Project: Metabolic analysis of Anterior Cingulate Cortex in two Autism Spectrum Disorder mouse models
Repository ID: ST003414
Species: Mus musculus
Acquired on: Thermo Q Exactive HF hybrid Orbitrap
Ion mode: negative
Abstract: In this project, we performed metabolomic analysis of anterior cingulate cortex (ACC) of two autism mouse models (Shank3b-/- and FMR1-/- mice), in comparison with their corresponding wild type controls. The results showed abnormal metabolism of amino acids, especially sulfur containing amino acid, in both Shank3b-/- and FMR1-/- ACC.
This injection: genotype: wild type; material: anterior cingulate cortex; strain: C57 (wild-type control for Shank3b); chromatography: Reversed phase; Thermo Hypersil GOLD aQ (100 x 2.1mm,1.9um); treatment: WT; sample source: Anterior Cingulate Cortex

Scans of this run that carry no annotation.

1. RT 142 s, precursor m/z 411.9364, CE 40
59.014 : 100; 68.061 : 11; 191.985 : 11; 234.975 : 18; 235.975 : 67; 302.293 : 22

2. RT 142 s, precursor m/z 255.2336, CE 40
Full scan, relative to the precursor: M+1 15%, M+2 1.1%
255.164 : 1; 255.234 : 100; 255.284 : 1; 255.296 : 1

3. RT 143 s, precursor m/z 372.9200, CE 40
57.993 : 11; 59.014 : 100; 99.922 : 13; 115.922 : 13; 129.875 : 15; 174.934 : 12; 193.963 : 15; 236.973 : 22; 330.907 : 16

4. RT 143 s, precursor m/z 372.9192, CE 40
59.014 : 100; 115.921 : 13; 172.964 : 12; 302.291 : 21; 326.774 : 13

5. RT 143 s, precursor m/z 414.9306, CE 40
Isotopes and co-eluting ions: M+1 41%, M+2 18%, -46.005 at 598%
51.622 : 79; 59.014 : 98; 62.687 : 86; 74.375 : 83; 115.286 : 77; 137.064 : 93; 148.396 : 81; 231.363 : 78; 236.973 : 100

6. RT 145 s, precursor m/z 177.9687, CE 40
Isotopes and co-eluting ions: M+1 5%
59.014 : 100; 90.924 : 5

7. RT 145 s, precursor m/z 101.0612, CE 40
76.059 : 5; 101.061 : 100

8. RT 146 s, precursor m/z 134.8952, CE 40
92.026 : 22; 99.926 : 5; 134.895 : 100

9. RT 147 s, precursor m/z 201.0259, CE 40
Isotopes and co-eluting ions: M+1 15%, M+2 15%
59.014 : 100; 99.926 : 18; 157.036 : 6; 158.894 : 6; 159.895 : 4; 201.027 : 11

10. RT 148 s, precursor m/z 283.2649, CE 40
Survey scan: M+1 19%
70.815 : 1; 283.265 : 100

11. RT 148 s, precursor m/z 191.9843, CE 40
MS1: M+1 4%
59.014 : 100; 107.926 : 5

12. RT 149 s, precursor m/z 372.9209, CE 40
50.981 : 11; 59.014 : 100; 236.973 : 36; 302.276 : 14

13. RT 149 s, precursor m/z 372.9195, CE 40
59.014 : 100; 115.921 : 15; 156.169 : 13; 235.974 : 15

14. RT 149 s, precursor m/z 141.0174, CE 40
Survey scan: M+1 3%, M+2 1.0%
59.014 : 100; 80.865 : 9; 103.273 : 10

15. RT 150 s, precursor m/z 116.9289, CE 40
99.926 : 34; 100.926 : 2; 116.929 : 100

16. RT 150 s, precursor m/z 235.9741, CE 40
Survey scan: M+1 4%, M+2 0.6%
59.014 : 100; 191.985 : 8; 235.974 : 5

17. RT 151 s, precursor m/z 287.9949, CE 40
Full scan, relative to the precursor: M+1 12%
59.014 : 100; 72.622 : 11; 87.568 : 8; 130.343 : 8; 137.742 : 7; 203.975 : 8; 227.972 : 9

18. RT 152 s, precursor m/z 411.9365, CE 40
59.014 : 100; 234.975 : 22; 235.974 : 65; 242.909 : 11; 317.879 : 10

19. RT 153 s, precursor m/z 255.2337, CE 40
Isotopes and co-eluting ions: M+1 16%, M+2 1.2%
63.808 : 1; 255.234 : 100

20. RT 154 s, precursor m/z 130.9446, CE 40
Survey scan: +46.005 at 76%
115.921 : 100

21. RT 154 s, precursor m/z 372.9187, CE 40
59.014 : 100; 86.927 : 14; 115.921 : 13; 159.192 : 11; 174.935 : 15; 221.882 : 14; 235.975 : 13; 236.973 : 27

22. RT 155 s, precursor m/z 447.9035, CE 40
53.883 : 75; 53.998 : 76; 80.642 : 86; 91.820 : 83; 130.441 : 84; 169.910 : 90; 172.468 : 86; 405.888 : 100

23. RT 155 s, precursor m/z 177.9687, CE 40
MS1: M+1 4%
59.014 : 100; 90.924 : 5

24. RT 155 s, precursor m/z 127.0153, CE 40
51.073 : 84; 61.075 : 100; 91.484 : 86

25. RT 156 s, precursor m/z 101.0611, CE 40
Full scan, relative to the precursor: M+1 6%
57.035 : 7; 101.061 : 100

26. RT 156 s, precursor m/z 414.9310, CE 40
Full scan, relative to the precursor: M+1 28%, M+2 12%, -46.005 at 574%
54.088 : 47; 58.681 : 53; 59.014 : 100; 61.315 : 45; 73.439 : 49; 76.569 : 64; 113.773 : 52; 167.884 : 57; 245.481 : 50

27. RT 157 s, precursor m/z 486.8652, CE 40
59.979 : 74; 96.992 : 74; 101.133 : 75; 302.302 : 100; 316.871 : 75; 449.380 : 75; 450.930 : 79; 484.736 : 87

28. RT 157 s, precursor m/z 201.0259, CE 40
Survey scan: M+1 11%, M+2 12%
59.014 : 100; 99.926 : 17; 157.037 : 5; 158.894 : 6; 159.894 : 4; 201.026 : 13

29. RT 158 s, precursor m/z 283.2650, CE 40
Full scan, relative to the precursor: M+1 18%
70.815 : 1; 283.265 : 100

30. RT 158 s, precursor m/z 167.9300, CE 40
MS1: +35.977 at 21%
60.777 : 53; 78.959 : 88; 162.903 : 59; 167.931 : 100
